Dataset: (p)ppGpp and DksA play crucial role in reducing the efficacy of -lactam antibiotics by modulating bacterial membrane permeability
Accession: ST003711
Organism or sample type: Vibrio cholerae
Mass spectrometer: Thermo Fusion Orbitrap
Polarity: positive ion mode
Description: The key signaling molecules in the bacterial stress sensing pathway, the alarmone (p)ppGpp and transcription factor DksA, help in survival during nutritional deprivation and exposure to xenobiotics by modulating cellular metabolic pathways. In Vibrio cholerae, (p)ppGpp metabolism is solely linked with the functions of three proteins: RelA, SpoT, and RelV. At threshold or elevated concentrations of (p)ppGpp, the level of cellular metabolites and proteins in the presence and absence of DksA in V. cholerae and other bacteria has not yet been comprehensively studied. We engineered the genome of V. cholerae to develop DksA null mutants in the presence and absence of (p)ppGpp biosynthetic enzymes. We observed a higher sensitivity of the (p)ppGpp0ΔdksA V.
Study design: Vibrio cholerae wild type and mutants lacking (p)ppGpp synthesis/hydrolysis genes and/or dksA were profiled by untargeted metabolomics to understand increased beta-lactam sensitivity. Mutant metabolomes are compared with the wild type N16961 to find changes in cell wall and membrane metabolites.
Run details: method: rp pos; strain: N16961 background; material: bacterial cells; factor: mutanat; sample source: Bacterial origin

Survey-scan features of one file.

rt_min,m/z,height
9.00,133.9617,7.8e3
9.00,235.0967,7.6e3
9.00,256.0791,5.1e3
9.03,167.1066,3.5e4
9.03,203.1066,2.6e4
9.03,307.1152,1.5e4
9.03,74.0602,1.4e4
9.03,189.0887,1.2e4
9.03,225.0886,8.6e3
9.03,265.1411,8.3e3
9.03,172.9787,7.4e3
9.03,243.0992,7.3e3
9.03,213.1486,6.9e3
9.03,130.0863,6.4e3
9.03,137.0296,6.2e3
9.03,116.0165,5.3e3
9.06,223.0960,1.2e4
9.06,209.1173,9.7e3
9.06,563.1618,8.8e3
9.09,184.0581,3.2e4
9.09,235.1306,1.1e4
9.09,120.0198,9.4e3
9.09,302.1599,7.3e3
9.09,100.0758,7.2e3
9.09,128.0707,5.9e3
9.09,212.0530,5.6e3
9.09,306.2428,5.0e3
9.09,150.0156,5.0e3
9.12,157.0836,3.3e4
9.12,169.1223,2.6e4
9.12,179.1043,2.4e4
9.12,80.9480,2.0e4
9.12,163.1118,1.3e4
9.12,269.2110,1.2e4
9.12,303.1204,1.1e4
9.12,197.1148,1.1e4
9.12,225.1962,1.1e4
9.12,365.1056,6.3e3
9.15,163.0390,3.3e4
9.15,225.1483,1.9e4
